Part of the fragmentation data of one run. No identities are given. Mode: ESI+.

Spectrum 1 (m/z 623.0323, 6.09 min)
623.033 ... 100; 540.006 ... 75; 477.990 ... 42; 393.970 ... 33; 558.018 ... 31; 455.987 ... 26; 413.976 ... 25; 331.954 ... 23; 475.993 ... 22; 415.972 ... 20; 289.942 ... 13; 351.960 ... 13; 269.939 ... 11; 274.932 ... 10; 125.992 ... 10; 353.956 ... 9; 287.949 ... 9; 290.928 ... 9; 457.987 ... 8; 373.967 ... 8; 86.097 ... 8; 333.951 ... 7

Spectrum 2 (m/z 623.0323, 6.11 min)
623.031 ... 100; 540.007 ... 78; 477.990 ... 52; 393.971 ... 49; 475.993 ... 39; 455.988 ... 35; 558.017 ... 34; 331.954 ... 30; 413.977 ... 29; 415.971 ... 27; 351.962 ... 24; 289.943 ... 18; 353.957 ... 15; 290.929 ... 14; 291.941 ... 13; 269.938 ... 13; 311.949 ... 13; 333.950 ... 13; 541.011 ... 12; 329.959 ... 11; 267.943 ... 11; 457.983 ... 10

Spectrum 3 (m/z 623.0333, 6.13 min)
623.031 ... 100; 540.004 ... 93; 393.970 ... 50; 477.989 ... 47; 455.988 ... 38; 558.016 ... 35; 331.953 ... 34; 413.977 ... 29; 475.994 ... 29; 351.958 ... 28; 415.972 ... 24; 289.943 ... 23; 290.928 ... 16; 269.937 ... 16; 291.938 ... 14; 541.008 ... 14; 125.992 ... 14; 457.983 ... 14; 329.958 ... 12; 333.950 ... 12; 395.968 ... 12; 373.964 ... 12

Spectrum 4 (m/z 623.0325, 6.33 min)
623.032 ... 100; 540.007 ... 84; 477.991 ... 41; 393.971 ... 41; 475.994 ... 31; 558.019 ... 28; 413.977 ... 26; 455.987 ... 25; 415.973 ... 23; 331.953 ... 21; 351.961 ... 18; 289.945 ... 15; 541.009 ... 11; 457.985 ... 11; 269.938 ... 11; 291.939 ... 10; 353.955 ... 10; 373.964 ... 9; 274.932 ... 9; 125.992 ... 8; 333.948 ... 8; 395.965 ... 8

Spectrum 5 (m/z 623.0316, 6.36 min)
623.031 ... 100; 540.006 ... 75; 477.990 ... 45; 393.972 ... 45; 455.989 ... 35; 331.953 ... 32; 558.017 ... 29; 475.993 ... 27; 413.977 ... 26; 415.972 ... 24; 289.944 ... 18; 351.961 ... 17; 269.938 ... 11; 373.963 ... 10; 333.952 ... 10; 352.945 ... 10; 541.008 ... 9; 290.926 ... 9; 125.991 ... 9; 291.939 ... 9; 353.956 ... 8; 311.948 ... 8

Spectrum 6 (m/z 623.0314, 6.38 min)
623.032 ... 100; 540.006 ... 82; 477.989 ... 45; 393.972 ... 40; 475.995 ... 32; 331.955 ... 28; 455.989 ... 28; 558.018 ... 27; 413.978 ... 26; 415.974 ... 26; 351.960 ... 19; 289.942 ... 16; 269.937 ... 15; 541.011 ... 14; 291.940 ... 12; 353.956 ... 10; 457.984 ... 10; 274.932 ... 9; 125.991 ... 9; 373.964 ... 9; 395.965 ... 9; 290.926 ... 9

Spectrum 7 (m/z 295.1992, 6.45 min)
295.200 ... 100; 279.157 ... 6; 84.081 ... 6

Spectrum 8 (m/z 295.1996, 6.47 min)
295.200 ... 100; 293.219 ... 8; 84.080 ... 5

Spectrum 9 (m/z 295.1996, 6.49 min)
295.199 ... 100; 293.223 ... 9; 276.197 ... 8; 84.081 ... 6; 279.154 ... 5

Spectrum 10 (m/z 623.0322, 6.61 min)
623.032 ... 100; 540.008 ... 68; 477.990 ... 38; 393.972 ... 35; 475.995 ... 29; 331.954 ... 24; 558.016 ... 23; 413.978 ... 22; 455.987 ... 20; 351.961 ... 18; 289.945 ... 14; 415.971 ... 14; 291.939 ... 12; 457.984 ... 11; 541.011 ... 11; 269.937 ... 11; 333.949 ... 9; 353.955 ... 8; 290.928 ... 8; 373.968 ... 8; 125.992 ... 7; 311.948 ... 7

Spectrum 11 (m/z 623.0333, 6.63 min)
623.033 ... 100; 540.006 ... 77; 477.990 ... 35; 475.994 ... 29; 558.016 ... 29; 393.971 ... 28; 455.989 ... 25; 413.978 ... 20; 331.954 ... 18; 415.972 ... 17; 289.943 ... 15; 351.961 ... 14; 290.929 ... 13; 269.937 ... 11; 457.984 ... 10; 125.991 ... 10; 541.009 ... 9; 373.964 ... 8; 329.960 ... 8; 333.948 ... 7; 291.939 ... 7; 274.933 ... 6

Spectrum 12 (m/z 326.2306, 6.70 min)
326.230 ... 100; 325.199 ... 11

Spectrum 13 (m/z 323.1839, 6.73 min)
323.183 ... 100; 306.208 ... 15; 321.168 ... 12

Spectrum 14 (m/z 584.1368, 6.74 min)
326.230 ... 100; 279.156 ... 21; 574.122 ... 19; 327.234 ... 19; 575.127 ... 13; 573.115 ... 10; 187.055 ... 9; 574.622 ... 9; 575.631 ... 8; 562.119 ... 5; 573.615 ... 5; 280.161 ... 5

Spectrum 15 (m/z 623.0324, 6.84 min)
623.033 ... 100; 540.007 ... 86; 477.990 ... 48; 393.971 ... 47; 475.994 ... 35; 455.989 ... 33; 558.016 ... 33; 331.952 ... 29; 413.978 ... 27; 415.972 ... 20; 351.960 ... 17; 289.943 ... 15; 353.956 ... 13; 269.938 ... 13; 287.947 ... 12; 291.937 ... 11; 290.927 ... 10; 267.940 ... 10; 329.957 ... 10; 457.983 ... 10; 311.948 ... 10; 309.950 ... 9

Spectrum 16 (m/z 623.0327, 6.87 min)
623.032 ... 100; 540.005 ... 67; 477.989 ... 43; 393.971 ... 38; 455.988 ... 27; 558.017 ... 26; 331.954 ... 25; 475.996 ... 24; 413.977 ... 22; 415.975 ... 19; 289.944 ... 18; 351.961 ... 17; 269.936 ... 12; 291.938 ... 10; 290.927 ... 10; 287.949 ... 9; 125.991 ... 9; 395.966 ... 9; 333.948 ... 8; 541.008 ... 8; 311.950 ... 7; 353.955 ... 7

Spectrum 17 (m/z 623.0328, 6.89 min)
623.030 ... 100; 540.007 ... 72; 477.990 ... 43; 393.970 ... 40; 475.994 ... 32; 558.017 ... 31; 455.988 ... 28; 331.955 ... 21; 413.977 ... 20; 415.973 ... 18; 351.961 ... 18; 269.937 ... 16; 289.943 ... 15; 290.926 ... 13; 287.949 ... 11; 125.992 ... 11; 352.945 ... 9; 541.010 ... 9; 291.941 ... 9; 186.964 ... 8; 329.959 ... 8; 353.956 ... 8

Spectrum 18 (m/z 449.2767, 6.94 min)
137.046 ... 100; 136.062 ... 51; 449.275 ... 35; 144.045 ... 7; 320.105 ... 5

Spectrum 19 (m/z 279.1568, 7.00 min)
279.157 ... 100; 277.142 ... 12

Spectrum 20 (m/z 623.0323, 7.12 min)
623.030 ... 100; 540.006 ... 80; 393.970 ... 42; 477.989 ... 37; 475.993 ... 34; 331.953 ... 31; 558.016 ... 26; 455.987 ... 25; 413.976 ... 23; 351.960 ... 21; 415.973 ... 21; 289.943 ... 16; 290.927 ... 13; 269.938 ... 12; 353.954 ... 11; 311.947 ... 10; 186.964 ... 9; 291.939 ... 9; 125.992 ... 9; 395.966 ... 8; 287.949 ... 8; 267.943 ... 7

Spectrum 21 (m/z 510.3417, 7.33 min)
281.173 ... 100; 279.156 ... 19; 252.157 ... 19; 282.177 ... 12; 280.161 ... 6; 110.071 ... 4

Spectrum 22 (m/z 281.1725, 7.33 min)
281.172 ... 100; 279.156 ... 24

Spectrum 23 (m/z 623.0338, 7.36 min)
623.031 ... 100; 540.006 ... 85; 477.989 ... 48; 393.970 ... 44; 475.993 ... 38; 558.017 ... 34; 331.953 ... 29; 455.990 ... 25; 413.977 ... 25; 415.973 ... 23; 351.961 ... 20; 289.943 ... 19; 269.936 ... 12; 125.991 ... 10; 333.948 ... 10; 291.940 ... 10; 290.928 ... 10; 287.948 ... 10; 395.966 ... 9; 457.984 ... 9; 281.112 ... 9; 309.952 ... 9

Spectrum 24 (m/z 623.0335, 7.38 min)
623.030 ... 100; 540.005 ... 69; 477.988 ... 33; 393.972 ... 28; 455.988 ... 23; 475.994 ... 23; 331.954 ... 20; 413.977 ... 19; 351.959 ... 18; 558.017 ... 17; 415.974 ... 16; 289.943 ... 14; 269.936 ... 12; 279.158 ... 10; 367.205 ... 10; 290.928 ... 9; 353.955 ... 9; 333.952 ... 8; 125.991 ... 8; 457.988 ... 8; 281.168 ... 7; 291.937 ... 7

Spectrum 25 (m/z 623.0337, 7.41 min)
623.031 ... 100; 540.005 ... 68; 477.989 ... 40; 393.970 ... 35; 558.018 ... 29; 331.953 ... 27; 455.988 ... 27; 475.994 ... 25; 415.973 ... 22; 413.975 ... 21; 289.944 ... 20; 351.961 ... 19; 329.959 ... 12; 125.992 ... 12; 457.984 ... 10; 279.156 ... 10; 291.941 ... 9; 541.010 ... 9; 269.937 ... 9; 311.948 ... 8; 333.949 ... 8; 290.928 ... 7

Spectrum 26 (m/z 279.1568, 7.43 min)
279.157 ... 100

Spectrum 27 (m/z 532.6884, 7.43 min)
244.108 ... 100; 279.157 ... 71; 270.124 ... 31; 272.103 ... 26; 241.075 ... 21; 227.081 ... 21; 296.140 ... 19; 184.054 ... 17; 245.111 ... 13; 496.162 ... 11; 215.081 ... 10; 280.160 ... 8; 271.129 ... 7; 297.143 ... 5

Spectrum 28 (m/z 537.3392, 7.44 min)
279.157 ... 100; 281.172 ... 29; 280.160 ... 18

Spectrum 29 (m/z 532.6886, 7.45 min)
244.108 ... 100; 279.157 ... 82; 270.125 ... 30; 272.103 ... 27; 296.140 ... 19; 227.082 ... 18; 241.075 ... 17; 245.112 ... 15; 184.054 ... 14; 496.161 ... 14; 215.081 ... 12; 125.035 ... 6; 273.106 ... 6; 280.161 ... 5; 211.072 ... 5; 151.051 ... 5; 271.128 ... 5

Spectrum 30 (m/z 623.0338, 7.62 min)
623.031 ... 100; 540.006 ... 66; 477.990 ... 35; 393.972 ... 33; 475.994 ... 32; 558.017 ... 28; 331.955 ... 25; 455.987 ... 24; 415.971 ... 23; 413.978 ... 19; 351.961 ... 14; 289.944 ... 13; 311.944 ... 10; 457.983 ... 10; 269.937 ... 10; 125.992 ... 9; 541.010 ... 9; 274.933 ... 9; 353.958 ... 8; 291.937 ... 8; 373.965 ... 8; 186.963 ... 6

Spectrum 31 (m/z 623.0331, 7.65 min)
623.033 ... 100; 540.006 ... 83; 477.991 ... 48; 393.970 ... 40; 558.018 ... 34; 475.994 ... 31; 455.987 ... 26; 413.977 ... 24; 331.954 ... 23; 415.975 ... 22; 289.944 ... 19; 351.959 ... 16; 290.928 ... 13; 269.937 ... 13; 353.956 ... 13; 291.941 ... 13; 125.992 ... 13; 541.010 ... 11; 329.961 ... 11; 391.975 ... 9; 457.981 ... 8; 395.965 ... 8

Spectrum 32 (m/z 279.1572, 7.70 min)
279.157 ... 100; 95.086 ... 7; 81.069 ... 5; 93.069 ... 4

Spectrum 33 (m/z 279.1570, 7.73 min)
279.157 ... 100; 81.070 ... 4; 95.085 ... 3

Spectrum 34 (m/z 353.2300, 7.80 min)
353.229 ... 100; 351.214 ... 18

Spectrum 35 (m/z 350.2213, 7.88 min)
277.217 ... 100; 155.107 ... 96; 295.229 ... 82; 83.086 ... 74; 333.174 ... 70; 211.066 ... 67; 195.139 ... 62; 81.070 ... 57; 109.102 ... 54

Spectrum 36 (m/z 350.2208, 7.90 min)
211.063 ... 100; 155.107 ... 99; 83.085 ... 98; 277.215 ... 92; 81.070 ... 83; 295.225 ... 78; 229.077 ... 77; 93.070 ... 69

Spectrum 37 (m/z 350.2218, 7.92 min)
155.107 ... 100; 81.070 ... 77

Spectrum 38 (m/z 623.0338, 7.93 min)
623.031 ... 100; 540.005 ... 78; 477.991 ... 40; 393.970 ... 40; 558.018 ... 27; 475.994 ... 27; 331.954 ... 26; 455.989 ... 25; 413.978 ... 25; 415.973 ... 24; 351.960 ... 21; 289.946 ... 18; 353.230 ... 13; 125.992 ... 11; 457.982 ... 10; 290.928 ... 10; 295.113 ... 10; 353.953 ... 10; 269.936 ... 10; 311.948 ... 10; 329.959 ... 8; 541.010 ... 8

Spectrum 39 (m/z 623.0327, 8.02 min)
623.031 ... 100; 540.006 ... 68; 477.991 ... 36; 393.971 ... 32; 475.993 ... 29; 415.973 ... 25; 455.989 ... 25; 413.977 ... 24; 558.018 ... 23; 331.953 ... 23; 289.944 ... 16; 351.959 ... 14; 353.954 ... 11; 269.936 ... 10; 329.957 ... 9; 290.928 ... 9; 333.949 ... 9; 287.947 ... 8; 541.008 ... 8; 291.937 ... 8; 311.950 ... 8; 125.992 ... 8

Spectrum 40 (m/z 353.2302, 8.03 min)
353.230 ... 100; 351.214 ... 55

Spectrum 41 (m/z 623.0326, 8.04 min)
623.033 ... 100; 540.007 ... 74; 393.971 ... 39; 477.990 ... 38; 475.994 ... 32; 558.016 ... 27; 331.955 ... 26; 455.988 ... 26; 413.977 ... 23; 415.973 ... 20; 351.962 ... 19; 289.947 ... 17; 290.927 ... 13; 125.992 ... 12; 269.937 ... 11; 291.939 ... 9; 329.959 ... 9; 168.002 ... 9; 311.948 ... 8; 353.957 ... 8; 274.934 ... 8; 333.952 ... 8

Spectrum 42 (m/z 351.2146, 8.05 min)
351.214 ... 100; 349.199 ... 18

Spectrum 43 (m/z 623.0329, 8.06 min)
623.031 ... 100; 540.006 ... 78; 477.988 ... 47; 393.970 ... 41; 475.994 ... 34; 455.989 ... 30; 558.016 ... 28; 413.975 ... 27; 415.973 ... 26; 331.954 ... 20; 289.943 ... 18; 351.960 ... 17; 125.992 ... 17; 269.937 ... 12; 311.946 ... 11; 541.008 ... 10; 373.965 ... 10; 352.946 ... 10; 290.926 ... 9; 291.939 ... 9; 395.966 ... 9; 329.958 ... 8

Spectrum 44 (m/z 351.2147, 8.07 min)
351.215 ... 100; 349.199 ... 29

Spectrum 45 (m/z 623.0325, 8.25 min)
623.030 ... 100; 540.005 ... 70; 477.992 ... 43; 393.972 ... 32; 475.994 ... 26; 413.976 ... 25; 558.019 ... 25; 331.954 ... 21; 455.987 ... 21; 351.960 ... 15; 415.973 ... 14; 289.944 ... 13; 269.937 ... 11; 333.949 ... 10; 311.947 ... 10; 290.929 ... 9; 125.991 ... 9; 457.983 ... 9; 541.011 ... 9; 287.948 ... 9; 329.957 ... 8; 274.932 ... 7

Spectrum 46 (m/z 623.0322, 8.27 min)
623.032 ... 100; 540.007 ... 84; 477.989 ... 43; 393.970 ... 41; 475.993 ... 32; 558.018 ... 29; 331.953 ... 28; 455.989 ... 23; 415.972 ... 22; 413.977 ... 21; 351.960 ... 20; 289.944 ... 18; 269.936 ... 15; 125.991 ... 12; 373.963 ... 11; 353.954 ... 10; 541.007 ... 9; 457.982 ... 9; 329.960 ... 9; 287.949 ... 9; 349.964 ... 8; 311.947 ... 8

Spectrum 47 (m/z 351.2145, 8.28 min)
351.214 ... 100; 144.044 ... 12; 349.199 ... 10; 236.001 ... 7; 217.991 ... 5; 189.996 ... 3; 210.021 ... 3

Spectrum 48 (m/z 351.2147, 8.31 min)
351.214 ... 100; 349.199 ... 8; 144.044 ... 7; 236.002 ... 5

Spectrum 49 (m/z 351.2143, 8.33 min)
351.214 ... 100; 349.198 ... 10; 144.045 ... 10; 236.002 ... 5

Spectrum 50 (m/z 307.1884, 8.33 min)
307.188 ... 100; 305.174 ... 10; 291.197 ... 6; 201.089 ... 5

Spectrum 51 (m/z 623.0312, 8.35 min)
623.030 ... 100; 540.006 ... 78; 477.990 ... 45; 393.972 ... 39; 455.989 ... 31; 475.993 ... 31; 558.016 ... 29; 331.953 ... 27; 413.977 ... 22; 415.972 ... 21; 289.943 ... 17; 351.960 ... 14; 279.157 ... 12; 290.928 ... 12; 125.992 ... 11; 373.963 ... 11; 274.932 ... 9; 333.950 ... 9; 186.965 ... 9; 457.984 ... 8; 269.936 ... 8; 287.947 ... 8

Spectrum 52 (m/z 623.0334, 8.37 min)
623.032 ... 100; 540.006 ... 76; 477.990 ... 44; 393.970 ... 37; 475.993 ... 31; 331.954 ... 29; 558.018 ... 27; 455.989 ... 26; 413.977 ... 24; 415.974 ... 20; 289.942 ... 18; 351.959 ... 13; 290.927 ... 12; 269.937 ... 12; 287.950 ... 11; 291.940 ... 10; 125.991 ... 10; 395.968 ... 10; 541.010 ... 9; 274.932 ... 9; 186.964 ... 9; 373.965 ... 8

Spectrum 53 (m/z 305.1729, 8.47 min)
305.172 ... 100; 304.192 ... 2

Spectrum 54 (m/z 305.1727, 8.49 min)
305.172 ... 100

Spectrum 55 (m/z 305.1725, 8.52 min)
305.172 ... 100

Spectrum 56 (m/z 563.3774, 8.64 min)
563.376 ... 100; 305.173 ... 11; 279.157 ... 5; 232.061 ... 5

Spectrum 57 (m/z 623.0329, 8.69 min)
623.032 ... 100; 540.006 ... 66; 477.990 ... 42; 393.971 ... 38; 475.994 ... 29; 558.019 ... 28; 413.977 ... 21; 455.987 ... 20; 331.955 ... 18; 289.944 ... 16; 415.973 ... 15; 351.961 ... 14; 291.940 ... 11; 541.008 ... 10; 333.951 ... 10; 125.992 ... 9; 269.936 ... 9; 395.968 ... 8; 290.928 ... 7; 329.959 ... 7; 457.982 ... 6; 287.945 ... 6

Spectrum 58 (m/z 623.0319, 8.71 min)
623.032 ... 100; 540.005 ... 75; 477.990 ... 40; 393.969 ... 33; 475.993 ... 28; 558.018 ... 26; 351.959 ... 24; 455.988 ... 21; 413.978 ... 20; 331.955 ... 19; 415.973 ... 16; 289.944 ... 16; 541.008 ... 12; 125.992 ... 11; 291.941 ... 11; 290.929 ... 10; 269.937 ... 10; 373.964 ... 8; 395.969 ... 7; 311.947 ... 7; 352.945 ... 7; 329.959 ... 7

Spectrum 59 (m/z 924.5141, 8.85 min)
924.513 ... 100; 110.071 ... 31; 412.194 ... 12; 266.124 ... 9; 257.123 ... 7; 353.159 ... 6; 258.110 ... 4; 197.103 ... 4; 275.136 ... 4

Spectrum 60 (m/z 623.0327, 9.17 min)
623.032 ... 100; 540.007 ... 74; 477.989 ... 41; 393.971 ... 40; 475.995 ... 29; 413.977 ... 25; 331.955 ... 23; 455.988 ... 22; 558.017 ... 21; 289.944 ... 17; 351.961 ... 16; 415.972 ... 14; 125.992 ... 14; 269.938 ... 13; 621.416 ... 11; 353.956 ... 11; 373.965 ... 10; 291.937 ... 10; 541.012 ... 9; 329.960 ... 9; 290.924 ... 8; 333.951 ... 8

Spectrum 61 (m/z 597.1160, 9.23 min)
76.076 ... 100; 597.116 ... 61; 588.109 ... 40; 559.581 ... 39; 168.011 ... 34; 326.028 ... 31; 560.082 ... 25; 588.610 ... 24; 308.017 ... 23; 186.022 ... 20; 550.574 ... 17; 560.581 ... 17; 366.058 ... 16; 348.048 ... 15; 568.094 ... 14; 530.563 ... 14; 305.173 ... 14; 589.108 ... 13; 219.062 ... 10; 551.078 ... 9; 561.081 ... 9; 579.104 ... 9

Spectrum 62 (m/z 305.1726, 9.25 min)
305.172 ... 100

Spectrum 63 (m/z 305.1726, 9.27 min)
305.172 ... 100

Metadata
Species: Burkholderia cenocepacia
Instrument: impact II
Method: positive mode, impact II
Medium: synthetic CF sputum medium (SCFM2)
Strain: K56-2
Genotype: wild type
Dataset: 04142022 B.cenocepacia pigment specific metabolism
